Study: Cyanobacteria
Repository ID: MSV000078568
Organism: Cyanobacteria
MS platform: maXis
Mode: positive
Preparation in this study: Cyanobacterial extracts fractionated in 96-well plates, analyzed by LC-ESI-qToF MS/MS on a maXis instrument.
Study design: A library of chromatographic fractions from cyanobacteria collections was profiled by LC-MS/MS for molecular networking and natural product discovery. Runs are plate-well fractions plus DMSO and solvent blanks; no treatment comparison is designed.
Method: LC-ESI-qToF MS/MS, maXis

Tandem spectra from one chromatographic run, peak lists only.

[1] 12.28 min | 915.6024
MZ,int
915.602,100
659.362,10
660.363,4
226.955,2
754.541,2
494.574,2
753.553,2
912.799,1
660.187,1
869.260,1

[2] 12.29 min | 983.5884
MZ,int
915.601,100
916.605,85
917.608,25
918.597,15
659.352,13
498.906,7
685.535,7
494.564,7
659.174,7
514.116,6

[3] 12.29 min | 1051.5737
MZ,int
915.600,100
916.602,62
917.600,19
447.902,9
918.618,9
537.324,9
659.367,9
1049.711,8
383.272,8
892.462,8

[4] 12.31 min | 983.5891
MZ,int
915.598,100
916.607,57
917.605,16
937.596,6
494.573,6
660.351,5
839.504,5
918.607,5

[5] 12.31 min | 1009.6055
MZ,int
941.616,100
942.623,71
943.612,26
226.953,16
659.356,15
915.604,11
811.480,10
879.455,10
1007.730,10
839.579,9

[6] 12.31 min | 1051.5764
MZ,int
915.599,100
916.606,31
917.607,16
1050.011,10
1005.569,9
699.363,9
659.370,7
158.965,7
391.345,7
439.146,6

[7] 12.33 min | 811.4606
MZ,int
811.457,100
146.118,31
555.221,9
583.250,8
809.528,6
556.226,6
557.204,6
386.254,5
808.545,5
591.475,5

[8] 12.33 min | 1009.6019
MZ,int
941.611,100
942.613,66
943.622,34
659.353,13
879.449,13
840.499,11
841.490,10
779.554,8
839.485,8
944.623,8

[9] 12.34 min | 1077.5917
MZ,int
941.617,100
942.621,61
943.630,23
226.952,12
941.756,12
634.879,12
1075.392,12
1031.620,11
916.576,11
369.192,11

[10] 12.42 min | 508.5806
MZ,int
508.581,100
506.566,8
256.264,4
296.722,3
506.527,3
312.333,3
506.885,3
372.970,3
488.328,3
368.892,3
